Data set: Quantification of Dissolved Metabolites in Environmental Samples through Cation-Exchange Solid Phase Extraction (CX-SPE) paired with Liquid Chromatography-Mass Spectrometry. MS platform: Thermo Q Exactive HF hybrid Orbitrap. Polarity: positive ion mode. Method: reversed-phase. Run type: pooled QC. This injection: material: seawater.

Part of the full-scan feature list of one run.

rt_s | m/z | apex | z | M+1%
226 | 446.553 | 1.3e5 | - | -
226 | 124.076 | 6.2e4 | - | -
227 | 149.023 | 1.1e5 | - | -
228 | 268.104 | 8.4e4 | - | -
228 | 177.040 | 8.1e4 | - | -
229 | 121.065 | 4.2e5 | 1 | 9
230 | 213.092 | 9.2e4 | - | -
230 | 183.989 | 4.5e4 | - | -
230 | 195.081 | 7.8e4 | - | -
230 | 316.064 | 7.5e4 | - | -
230 | 151.092 | 5.0e4 | - | -
231 | 167.086 | 9.1e4 | - | -
231 | 99.014 | 7.0e4 | - | -
232 | 506.318 | 1.6e5 | 1 | 18
232 | 228.081 | 5.6e4 | - | -
232 | 236.113 | 1.2e5 | - | -
233 | 149.023 | 1.2e5 | - | -
233 | 322.051 | 1.1e5 | - | -
233 | 159.065 | 7.0e4 | - | -
233 | 228.136 | 3.2e5 | 1 | 8
233 | 191.128 | 2.1e5 | 1 | 9
233 | 236.186 | 1.5e5 | - | -
233 | 223.046 | 1.4e5 | - | -
233 | 213.110 | 1.2e5 | - | -
233 | 217.191 | 9.5e4 | - | -
233 | 140.011 | 8.5e4 | - | -
233 | 188.564 | 2.8e5 | - | -
233 | 127.016 | 1.9e5 | - | -
233 | 205.060 | 1.6e5 | - | -
233 | 145.076 | 1.6e5 | - | -
233 | 101.060 | 1.5e5 | - | -
233 | 102.533 | 1.2e5 | - | -
233 | 162.055 | 1.0e5 | - | -
233 | 208.154 | 5.9e4 | - | -
234 | 109.102 | 1.2e5 | - | -
234 | 230.175 | 5.1e4 | - | -
234 | 172.133 | 2.2e5 | - | -
234 | 188.128 | 1.7e5 | - | -
234 | 167.107 | 1.2e5 | - | -
234 | 142.123 | 1.1e5 | - | -
234 | 151.081 | 9.6e4 | - | -
234 | 233.186 | 9.5e4 | - | -
234 | 124.112 | 5.4e4 | - | -
234 | 202.144 | 4.8e4 | - | -
234 | 170.118 | 2.8e5 | 1 | 10
234 | 149.023 | 1.2e5 | - | -
235 | 141.037 | 7.3e4 | - | -
235 | 185.117 | 5.2e4 | - | -
237 | 188.564 | 2.8e5 | - | -
238 | 102.533 | 1.3e5 | - | -
238 | 237.149 | 2.0e5 | 1 | 20
238 | 190.050 | 6.5e4 | - | -
239 | 149.023 | 1.0e5 | - | -
240 | 207.159 | 3.0e5 | 1 | 10
240 | 252.217 | 2.4e5 | 1 | 13
240 | 229.141 | 1.2e5 | - | -
240 | 224.186 | 1.1e5 | - | -
240 | 149.023 | 1.0e5 | - | -
240 | 151.097 | 4.7e4 | - | -
240 | 102.533 | 1.2e5 | - | -
240 | 200.165 | 8.2e4 | - | -
241 | 137.060 | 4.1e5 | 1 | 9
241 | 226.180 | 1.5e5 | 1 | 15
242 | 139.112 | 7.9e4 | - | -
243 | 102.533 | 1.3e5 | - | -
243 | 99.014 | 4.8e4 | - | -
243 | 149.023 | 1.1e5 | - | -
244 | 223.046 | 1.4e5 | - | -
244 | 188.564 | 2.8e5 | - | -
246 | 149.023 | 1.1e5 | - | -
247 | 111.021 | 2.7e5 | - | -
247 | 280.212 | 8.6e4 | - | -
247 | 235.154 | 7.2e4 | - | -
247 | 197.117 | 5.7e4 | - | -
247 | 257.136 | 1.2e5 | - | -
248 | 102.533 | 1.4e5 | - | -
248 | 115.958 | 8.1e4 | - | -
249 | 459.281 | 1.0e5 | 1 | 30
249 | 225.160 | 4.8e4 | - | -
250 | 481.263 | 1.6e5 | 1 | 25
250 | 504.339 | 1.4e5 | 1 | 23
250 | 204.102 | 6.6e4 | - | -
250 | 188.564 | 2.6e5 | - | -
251 | 167.549 | 1.6e5 | - | -
251 | 188.564 | 3.2e5 | - | -
252 | 102.533 | 1.6e5 | - | -
252 | 149.023 | 1.1e5 | - | -
252 | 313.049 | 5.5e4 | - | -
252 | 145.065 | 4.5e4 | - | -
253 | 206.118 | 6.2e4 | - | -
253 | 99.014 | 5.3e4 | - | -
253 | 177.091 | 4.6e4 | - | -
253 | 102.533 | 1.3e5 | - | -
253 | 490.286 | 1.1e5 | 1 | 23
253 | 107.086 | 7.6e4 | - | -
253 | 151.112 | 6.7e4 | - | -
254 | 130.123 | 1.5e5 | - | -
254 | 382.150 | 6.7e4 | - | -
254 | 231.567 | 8.5e4 | - | -
255 | 153.055 | 1.8e5 | - | -
255 | 252.080 | 1.1e5 | - | -
255 | 424.558 | 3.5e5 | - | -
256 | 169.122 | 7.7e4 | - | -
256 | 550.344 | 1.8e5 | 1 | 26
256 | 149.023 | 9.4e4 | - | -
256 | 111.541 | 1.6e5 | - | -
257 | 425.059 | 1.0e5 | - | -
258 | 149.060 | 7.3e4 | - | -
258 | 149.023 | 9.1e4 | - | -
258 | 140.101 | 4.9e4 | - | -
258 | 162.091 | 8.2e4 | - | -
258 | 226.180 | 8.1e4 | - | -
259 | 102.533 | 1.8e5 | - | -
259 | 183.186 | 5.6e4 | - | -
259 | 121.966 | 2.2e5 | - | -
259 | 123.965 | 1.0e5 | - | -
259 | 103.956 | 8.6e4 | - | -
259 | 183.102 | 6.2e4 | - | -
260 | 135.097 | 8.4e4 | - | -
260 | 182.154 | 4.0e5 | 1 | 12
260 | 188.564 | 3.1e5 | 2 | 12
261 | 124.112 | 4.5e4 | - | -
261 | 169.134 | 4.7e4 | - | -
262 | 149.023 | 9.0e4 | - | -
262 | 205.097 | 6.4e4 | - | -
263 | 207.088 | 1.2e5 | - | -
263 | 206.082 | 9.3e4 | - | -
264 | 149.023 | 8.9e4 | - | -
264 | 224.128 | 7.8e4 | - | -
265 | 174.995 | 7.9e4 | - | -
265 | 168.138 | 1.1e5 | - | -
265 | 313.249 | 4.5e4 | - | -
266 | 273.181 | 5.7e4 | - | -
266 | 99.014 | 4.7e4 | - | -
268 | 177.128 | 4.3e5 | 1 | 11
268 | 102.533 | 2.2e5 | - | -
268 | 159.117 | 7.5e4 | - | -
268 | 135.081 | 7.3e4 | - | -
268 | 328.101 | 2.5e5 | 1 | 19
268 | 125.096 | 5.8e4 | - | -
269 | 206.118 | 6.3e4 | - | -
269 | 111.021 | 2.8e5 | - | -
269 | 105.034 | 4.7e4 | - | -
270 | 351.077 | 7.6e4 | - | -
270 | 149.023 | 9.0e4 | - | -
270 | 503.307 | 8.9e4 | - | -
271 | 548.365 | 9.7e4 | 1 | 35
271 | 222.526 | 4.5e4 | - | -
271 | 381.138 | 5.3e4 | - | -
271 | 111.985 | 5.0e4 | - | -
271 | 144.138 | 1.3e5 | - | -
271 | 370.075 | 9.5e4 | - | -
272 | 525.289 | 1.5e5 | - | -
273 | 109.102 | 1.4e5 | - | -
273 | 146.060 | 1.2e5 | - | -
273 | 155.107 | 1.0e5 | - | -
274 | 153.110 | 5.3e4 | - | -
274 | 594.370 | 8.6e4 | 1 | 28
274 | 236.222 | 7.6e4 | - | -
274 | 213.146 | 5.1e4 | - | -
275 | 102.533 | 2.0e5 | - | -
275 | 534.313 | 7.0e4 | - | -
276 | 102.533 | 2.0e5 | - | -
276 | 175.546 | 5.6e4 | - | -
276 | 230.085 | 3.7e5 | 1 | 11
276 | 149.023 | 9.5e4 | - | -
276 | 252.067 | 7.1e4 | - | -
276 | 183.988 | 4.7e4 | - | -
276 | 196.059 | 4.5e4 | - | -
277 | 275.143 | 2.3e5 | 1 | 14
277 | 170.027 | 2.0e5 | - | -
277 | 340.260 | 1.0e5 | - | -
279 | 102.533 | 1.9e5 | - | -
279 | 139.112 | 7.5e4 | - | -
279 | 184.133 | 5.0e4 | - | -
279 | 190.050 | 5.9e4 | - | -
279 | 149.023 | 9.6e4 | - | -
279 | 157.122 | 5.6e4 | - | -
280 | 281.223 | 4.8e4 | - | -
280 | 182.129 | 6.3e4 | - | -
280 | 244.100 | 1.1e5 | - | -
280 | 150.091 | 7.7e4 | - | -
281 | 188.564 | 3.6e5 | - | -
281 | 180.102 | 5.5e4 | - | -
281 | 161.060 | 6.8e4 | - | -
281 | 163.039 | 5.7e4 | - | -
282 | 194.118 | 1.8e5 | 1 | 12
282 | 111.021 | 3.4e5 | - | -
282 | 197.117 | 2.2e5 | 1 | 12
282 | 102.533 | 2.2e5 | - | -
282 | 431.059 | 9.5e4 | - | -
283 | 430.558 | 4.0e5 | - | -
283 | 199.988 | 3.4e5 | - | -
283 | 242.175 | 5.8e4 | - | -
283 | 134.071 | 5.7e4 | - | -
283 | 183.989 | 5.3e4 | - | -
284 | 121.029 | 5.8e4 | - | -
284 | 173.071 | 6.2e4 | - | -
284 | 173.117 | 5.9e4 | - | -
284 | 149.060 | 9.2e4 | - | -
